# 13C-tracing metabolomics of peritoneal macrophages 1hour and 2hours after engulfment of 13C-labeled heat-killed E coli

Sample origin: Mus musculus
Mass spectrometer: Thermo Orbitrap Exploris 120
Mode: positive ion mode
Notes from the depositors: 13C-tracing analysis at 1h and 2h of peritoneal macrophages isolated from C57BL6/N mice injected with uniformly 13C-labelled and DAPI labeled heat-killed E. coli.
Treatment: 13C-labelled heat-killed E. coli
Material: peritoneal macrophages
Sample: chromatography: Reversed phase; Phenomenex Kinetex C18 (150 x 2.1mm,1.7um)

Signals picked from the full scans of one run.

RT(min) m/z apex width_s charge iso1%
0.66 660.630 1.2e5 1 - -
0.66 170.081 1.2e5 1 - -
0.66 72.081 1.1e5 1 - -
0.66 303.145 1.0e5 1 - -
0.66 241.155 1.0e5 1 - -
0.66 198.087 9.5e4 1 - -
0.66 213.123 9.0e4 1 - -
0.66 229.155 8.1e4 1 - -
0.66 770.399 7.6e4 1 - -
0.66 210.112 7.1e4 1 - -
0.66 283.129 6.8e4 1 - -
0.66 297.108 6.7e4 1 - -
0.66 262.165 5.3e4 1 - -
0.66 178.156 5.0e4 1 - -
0.67 261.058 2.7e5 3 - -
0.67 218.139 1.9e5 1 - -
0.67 271.075 1.3e5 2 - -
0.67 441.788 1.0e5 2 2 58
0.67 294.861 7.4e4 1 - -
0.67 175.002 6.3e4 2 - -
0.67 211.105 5.9e4 1 - -
0.67 116.144 5.2e4 1 - -
0.67 164.930 5.9e5 2 - -
0.67 253.118 2.6e5 3 - -
0.67 203.139 1.8e5 2 - -
0.67 207.080 6.0e4 2 - -
0.67 320.866 5.6e4 1 - -
0.68 487.950 5.3e4 3 - -
0.69 137.119 1.0e5 2 - -
0.69 91.113 8.5e4 6 - -
0.69 215.139 5.8e4 3 - -
0.69 126.022 4.2e5 3 - -
0.69 153.139 1.2e5 3 - -
0.69 465.968 1.0e5 5 - -
0.69 370.176 5.1e4 2 - -
0.70 86.097 7.9e5 2 - -
0.70 147.076 7.7e5 3 - -
0.70 258.110 3.8e5 2 1 9
0.70 130.050 3.4e5 4 1 8
0.70 255.232 9.5e4 65 - -
0.70 354.169 6.0e4 1 - -
0.70 247.111 4.7e4 2 - -
0.70 102.092 4.7e4 60 - -
0.70 99.512 6.7e5 4 - -
0.70 174.957 1.1e5 4 - -
0.70 152.093 1.1e5 3 - -
0.70 150.128 7.4e4 3 - -
0.71 138.122 6.8e5 3 - -
0.71 102.034 3.6e5 2 - -
0.71 171.149 1.8e5 61 - -
0.71 174.953 7.8e4 4 - -
0.71 172.977 8.8e5 3 - -
0.71 403.233 6.0e5 60 - -
0.71 443.986 2.1e5 5 - -
0.71 381.986 2.0e5 4 1 11
0.71 279.093 2.0e5 61 - -
0.71 560.079 1.4e5 6 1 22
0.71 344.014 1.3e5 8 - -
0.71 331.054 8.8e4 3 - -
0.71 448.291 8.4e4 3 - -
0.71 177.958 7.7e4 6 - -
0.71 316.077 4.9e4 2 - -
0.71 229.907 4.8e4 3 - -
0.71 100.076 2.0e5 59 - -
0.71 236.957 1.3e5 5 - -
0.71 218.984 9.7e4 5 - -
0.71 302.020 9.2e4 7 - -
0.71 74.060 8.2e4 6 - -
0.71 76.039 6.8e4 8 - -
0.71 189.087 4.6e4 4 - -
0.71 74.096 4.5e4 7 - -
0.71 252.944 4.5e4 6 - -
0.72 172.956 2.1e5 4 - -
0.72 247.092 5.3e4 3 - -
0.72 111.020 8.8e5 3 1 5
0.72 89.507 8.2e5 2 - -
0.72 137.046 8.1e5 2 1 7
0.72 187.000 2.6e5 10 - -
0.72 195.968 1.3e5 5 - -
0.72 224.948 1.2e5 7 - -
0.72 193.930 1.1e5 7 - -
0.72 294.095 5.3e4 4 - -
0.72 348.014 4.6e4 7 - -
0.73 141.114 3.0e5 26 - -
0.73 146.027 2.6e5 5 - -
0.73 317.084 8.3e4 3 - -
0.73 97.534 4.9e4 6 - -
0.73 133.032 2.1e5 5 - -
0.73 125.986 2.0e5 59 1 10
0.73 99.014 8.5e4 1 - -
0.73 234.957 7.7e4 6 - -
0.73 329.160 6.7e4 8 - -
0.73 175.012 5.0e4 7 - -
0.74 155.075 2.1e5 5 - -
0.74 343.212 1.4e5 61 - -
0.74 404.236 1.3e5 7 - -
0.74 69.045 6.3e4 9 - -
0.74 112.018 4.9e5 3 - -
0.74 168.983 1.3e5 7 - -
0.74 186.993 9.4e4 11 - -
